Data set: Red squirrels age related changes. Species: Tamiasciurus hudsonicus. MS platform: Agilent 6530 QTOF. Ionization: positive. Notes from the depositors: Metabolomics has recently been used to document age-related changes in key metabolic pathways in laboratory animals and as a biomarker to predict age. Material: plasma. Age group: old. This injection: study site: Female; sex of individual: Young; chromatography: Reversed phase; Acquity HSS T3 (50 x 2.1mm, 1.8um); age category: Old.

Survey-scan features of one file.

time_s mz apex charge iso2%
87 127.036 1.1e4 - -
87 189.008 2.6e3 - -
88 233.062 4.9e3 1 -
88 247.049 3.9e3 - -
89 263.022 3.1e3 - -
89 149.018 3.1e3 - -
90 69.070 4.4e3 - -
90 171.063 2.8e3 - -
90 200.001 3.3e3 - -
92 134.107 1.3e4 - -
92 351.097 4.1e3 - -
93 124.029 3.8e3 - -
97 432.157 2.5e3 - -
98 307.045 7.9e3 1 -
98 340.197 5.0e3 - -
99 189.075 3.1e3 - -
103 194.117 3.3e3 - -
103 232.068 2.5e3 - -
103 175.046 4.1e3 - -
103 126.041 3.4e3 - -
103 222.084 3.0e3 - -
103 150.052 3.0e3 - -
104 130.070 6.3e3 - -
104 105.528 4.1e3 - -
104 141.065 3.3e3 - -
104 215.028 3.2e3 - -
105 296.197 8.2e3 1 -
106 147.076 2.7e3 - -
108 186.111 3.2e3 - -
108 445.185 3.6e3 1 -
109 115.038 3.0e3 - -
109 499.165 5.4e3 1 -
110 221.092 7.2e3 - -
110 223.086 4.1e3 - -
110 154.049 8.3e3 - -
111 115.040 2.5e3 - -
112 422.112 2.7e3 - -
112 353.041 2.6e3 - -
113 152.057 9.7e3 - -
113 330.148 3.1e3 - -
113 294.154 3.2e3 - -
114 428.262 3.8e3 - -
115 211.088 3.9e3 - -
118 182.079 4.0e3 - -
119 142.965 2.9e3 - -
120 61.040 3.2e3 - -
120 203.055 3.1e3 - -
121 262.164 2.7e3 - -
123 201.074 5.8e3 - -
127 293.244 6.9e3 - -
127 258.120 6.4e3 1 -
128 139.038 3.9e3 - -
129 169.048 1.1e4 - -
129 252.124 2.6e3 - -
130 147.072 2.9e3 - -
132 144.065 4.7e3 - -
134 94.066 9.6e3 1 -
134 136.075 9.0e3 - -
134 163.087 5.6e3 - -
135 231.074 7.0e3 1 -
135 158.154 5.5e3 1 -
137 101.060 3.8e3 - -
138 203.053 3.0e3 - -
139 182.985 5.0e3 - -
140 151.096 4.2e3 - -
140 367.151 2.9e3 1 -
140 126.974 2.9e3 - -
141 215.089 3.2e3 - -
143 158.003 4.8e3 - -
143 203.052 2.9e3 - -
144 125.986 1.5e4 - -
145 84.960 5.4e3 - -
145 97.969 2.9e3 - -
145 203.056 2.7e3 - -
146 172.977 8.0e3 - -
146 272.136 6.5e3 1 -
150 172.943 7.5e3 - -
150 84.931 4.9e3 - -
152 118.054 4.0e3 - -
154 103.023 6.0e3 1 -
155 131.016 1.5e4 1 -
155 146.084 1.2e4 1 -
155 100.081 3.0e3 - -
156 298.082 3.5e3 1 -
156 239.047 6.4e3 - -
156 157.968 3.4e3 - -
160 194.116 2.5e3 - -
162 118.086 4.8e3 - -
162 223.088 3.3e3 - -
163 142.965 3.2e3 - -
163 158.153 3.0e3 - -
163 151.060 2.9e3 - -
165 202.144 5.5e3 - -
165 230.095 4.6e3 - -
165 245.099 3.8e3 - -
165 203.077 3.2e3 - -
166 158.003 4.7e3 - -
168 203.073 2.7e3 - -
169 97.969 3.0e3 - -
170 232.154 1.4e4 - -
170 366.125 6.0e3 1 7
171 260.093 1.1e4 1 -
171 238.111 7.1e3 - -
176 182.985 5.2e3 - -
176 199.107 4.3e3 - -
179 141.053 5.0e3 - -
180 182.080 2.6e3 - -
183 207.088 3.2e3 - -
184 307.667 1.2e4 2 -
185 202.144 1.1e4 1 -
185 144.101 2.5e3 - -
189 382.180 3.9e3 1 -
190 171.063 5.3e3 - -
191 172.977 8.9e3 1 -
193 178.092 5.3e3 - -
193 200.072 7.4e3 - -
200 126.975 3.6e3 - -
201 116.029 2.7e3 - -
202 129.537 2.9e3 - -
203 150.054 2.7e3 - -
204 216.067 6.8e3 - -
210 261.103 5.5e3 1 -
211 259.202 6.7e3 1 -
212 157.084 1.2e4 1 -
214 100.112 9.8e3 1 -
216 311.161 4.0e3 1 -
218 185.012 3.2e3 - -
218 242.012 2.9e3 - -
219 111.044 1.2e4 1 -
219 195.122 4.3e3 - -
220 101.060 5.9e3 1 -
220 133.079 5.2e3 1 -
220 113.524 3.3e3 - -
221 129.055 1.6e4 - -
221 147.062 1.0e4 - -
221 197.129 3.7e3 - -
221 131.064 3.6e3 - -
221 170.056 2.9e3 - -
221 190.192 2.9e3 - -
221 245.050 2.5e3 - -
221 161.086 8.9e3 - -
221 130.064 4.2e3 - -
221 243.054 2.9e3 - -
222 159.091 1.0e4 - -
222 146.062 8.7e3 - -
222 132.084 5.9e3 - -
222 143.070 4.0e3 - -
222 433.164 3.6e3 1 56
222 145.078 3.4e3 - -
222 144.079 4.6e3 - -
223 118.082 3.3e3 - -
225 312.130 3.5e3 - -
227 649.450 2.5e3 1 -
228 561.399 3.3e3 1 -
229 517.372 2.9e3 1 -
229 605.425 2.9e3 1 11
230 304.176 4.8e3 1 -
231 923.013 5.7e3 - -
231 272.136 4.6e3 - -
233 197.128 4.5e3 - -
233 59.050 3.0e3 - -
234 143.035 2.5e3 - -
235 205.048 2.6e3 - -
239 115.076 3.9e3 - -
239 155.068 2.8e3 - -
242 158.081 1.0e4 - -
242 272.136 5.8e3 - -
242 83.050 5.8e3 1 -
242 118.086 4.6e3 - -
242 180.063 9.4e3 - -
243 226.071 2.5e3 - -
244 181.049 7.6e3 - -
245 343.061 2.5e3 - -
246 304.104 9.5e3 1 7
246 153.052 5.3e3 1 -
246 159.024 2.9e3 - -
247 163.016 8.0e3 2 -
247 183.529 5.2e3 - -
249 244.155 1.3e4 1 -
250 181.082 4.1e3 - -
250 192.069 3.2e3 - -
251 214.052 3.6e3 - -
252 247.145 1.2e4 1 -
254 187.094 4.2e3 - -
256 236.128 7.7e3 - -
259 139.073 6.3e3 1 -
262 293.065 2.6e3 - -
263 220.120 3.1e3 - -
263 182.079 2.5e3 - -
264 160.097 2.6e3 - -
265 189.076 3.2e3 - -
268 157.083 1.1e4 - -
268 135.102 3.1e3 - -
268 210.045 2.5e3 - -
269 146.063 2.6e3 - -
269 167.014 2.5e3 - -
270 158.116 3.4e3 - -
271 225.104 8.0e3 1 -
271 195.064 4.0e3 1 -
274 298.098 9.5e3 1 -
274 225.121 3.1e3 - -
276 198.046 3.0e3 - -
280 246.170 7.3e3 - -
281 248.118 6.8e3 - -
282 151.073 5.7e3 - -
283 261.145 9.0e3 1 -
284 126.977 3.6e3 - -
286 155.070 5.8e3 1 -
289 251.103 2.6e3 - -
290 153.053 2.6e3 - -
295 224.030 4.4e3 - -
295 218.017 4.3e3 1 -
295 199.041 4.1e3 - -
295 259.040 3.0e3 - -
296 155.013 1.0e4 - -
296 576.129 8.5e3 1 10
296 403.088 5.8e3 1 -
296 397.071 5.6e3 1 -
296 293.044 3.6e3 - -
296 152.070 2.9e3 - -
296 598.110 2.8e3 1 -
296 196.041 2.8e3 - -
296 413.043 2.5e3 - -
296 162.055 7.8e3 - -
296 383.088 3.5e3 1 -
296 275.012 3.4e3 1 -
296 113.986 2.6e3 - -
297 239.149 5.8e3 1 -
300 366.126 1.2e4 1 7
301 183.100 4.0e3 - -
303 190.050 5.2e3 - -
305 174.055 4.0e3 1 -
306 126.977 3.7e3 - -
306 110.009 3.6e3 - -
308 167.013 2.7e3 - -
308 265.154 3.7e3 1 -
309 277.133 7.0e3 - -
309 275.140 5.1e3 1 -
310 84.960 1.0e4 - -
310 295.129 3.2e3 - -
311 295.131 2.8e3 - -
313 199.156 3.0e3 - -
316 259.087 7.2e3 1 -
321 158.999 2.5e3 - -
321 261.124 9.8e3 - -
321 264.121 7.7e3 - -
321 262.126 3.1e3 - -
322 116.029 2.8e3 - -
327 65.047 3.2e3 - -
328 93.055 1.0e4 1 -
328 274.083 4.3e3 - -
328 273.076 3.8e3 - -
329 206.058 7.5e3 - -
329 120.053 1.6e4 - -
334 126.985 3.7e3 1 -
335 159.008 2.6e3 - -
338 182.992 4.7e3 - -
339 61.012 3.0e3 - -
340 155.073 6.7e3 - -
340 115.080 5.2e3 - -
340 158.011 4.2e3 - -
340 183.066 3.4e3 - -
341 69.074 2.5e3 - -
343 272.108 9.9e3 - -
343 274.105 3.4e3 1 -
346 76.041 7.7e3 - -
346 195.091 3.6e3 - -
349 126.979 3.6e3 - -
351 118.087 3.6e3 1 -
352 183.064 9.6e3 1 -
353 143.071 3.1e3 - -
360 195.092 3.7e3 - -
367 283.176 6.0e3 1 -
367 300.203 2.9e3 1 -
381 561.397 2.9e3 1 -
381 605.424 2.6e3 - -
387 203.139 5.7e3 1 -
387 233.092 6.0e3 1 -
387 167.016 2.8e3 - -
389 114.128 8.7e3 1 -
390 385.127 6.4e3 1 -
390 158.004 4.5e3 - -
390 380.172 4.0e3 1 -
390 317.140 3.1e3 1 -
390 345.135 2.8e3 1 -
390 327.124 2.7e3 - -
392 171.099 3.7e3 1 -
393 209.082 3.8e3 - -
394 167.068 3.3e3 1 -
396 158.044 8.4e3 - -
396 523.179 5.4e3 1 -
396 174.055 4.9e3 1 -
396 146.062 2.7e3 - -
397 94.065 3.6e3 - -
397 192.066 2.7e3 - -
400 149.060 5.2e3 1 -
400 107.049 1.1e4 1 -
400 189.052 7.2e3 - -
400 131.050 3.0e3 - -
404 369.131 7.1e3 1 -
404 364.176 5.0e3 - -
404 283.134 3.0e3 1 -
404 311.131 2.9e3 - -
404 245.186 2.7e3 - -
405 329.139 5.6e3 1 -
405 285.148 2.6e3 1 -
407 139.112 1.3e4 1 -
407 83.050 2.7e3 - -
408 83.049 2.8e3 - -
410 307.080 2.7e3 1 -
414 183.062 3.8e3 1 -
414 143.069 2.6e3 - -
415 225.077 3.0e3 - -
415 273.181 3.6e3 1 -
417 561.399 4.3e3 - -
417 143.033 4.1e3 - -
417 605.423 4.0e3 - -
417 649.448 3.4e3 - -
417 693.474 3.0e3 1 -
417 639.408 2.7e3 - -
417 683.433 2.6e3 - -
417 126.977 4.1e3 - -
418 255.128 6.3e3 1 -
420 605.425 3.7e3 - -
421 216.064 9.8e3 1 -
423 194.114 2.9e3 - -
429 327.202 6.1e3 1 -
429 195.066 5.8e3 - -
429 344.228 5.7e3 1 -
431 297.139 6.2e3 1 -
440 196.095 3.1e3 - -
446 215.126 6.5e3 - -
448 242.175 6.5e3 1 -
453 329.140 1.2e4 1 -
453 311.131 6.4e3 1 -
453 182.566 3.4e3 - -
454 206.082 6.1e3 - -
454 126.976 3.8e3 - -
454 228.064 3.7e3 - -
455 215.126 2.7e3 1 -
456 209.128 5.3e3 1 -
460 201.112 3.9e3 - -
460 219.123 3.0e3 1 -
461 241.105 8.2e3 1 -
461 183.101 6.0e3 1 -
464 377.146 3.9e3 1 -
469 211.142 4.0e3 - -
469 134.040 2.5e3 - -
472 170.118 9.8e3 - -
472 210.111 9.3e3 - -
473 188.129 4.5e3 - -
473 208.098 5.6e3 1 -
473 230.081 4.5e3 1 -
473 425.179 3.4e3 1 -
473 199.096 2.8e3 - -
474 239.090 6.7e3 - -
480 319.080 2.7e3 - -
482 517.766 1.1e4 2 -
483 371.228 6.6e3 1 -
483 128.107 4.0e3 - -
484 388.255 7.1e3 1 -
486 247.108 6.6e3 1 -
486 194.116 4.0e3 - -
486 269.092 3.8e3 - -
486 172.133 3.6e3 - -
495 467.248 2.5e3 - -
495 211.144 3.5e3 - -
498 275.079 3.8e3 - -
498 273.086 2.5e3 - -
498 253.098 8.1e3 - -
498 251.104 5.0e3 - -
503 225.112 4.5e3 - -
508 157.087 6.7e3 - -
513 610.798 6.7e3 2 -
514 143.960 2.9e3 - -
515 176.071 5.8e3 - -
518 429.089 3.3e3 - -
518 741.742 2.6e3 - -
518 213.565 3.5e3 - -
518 473.115 2.7e3 1 -
518 234.581 2.6e3 - -
519 431.103 5.1e3 1 -
519 387.137 4.7e3 2 -
519 737.255 4.4e3 - -
519 299.165 1.1e4 1 -
519 385.107 8.2e3 1 -
519 221.132 4.6e3 1 -
519 447.075 3.4e3 1 -
520 271.081 7.9e3 - -
520 297.150 7.2e3 1 -
520 347.150 6.5e3 1 8
520 885.335 5.6e3 2 -
520 237.128 5.0e3 1 -
520 747.211 4.9e3 1 30
520 675.279 3.7e3 1 -
520 720.252 2.9e3 2 -
520 255.131 2.6e3 - -
520 386.636 7.6e3 1 -
520 301.145 7.6e3 - -
520 483.124 3.0e3 1 59
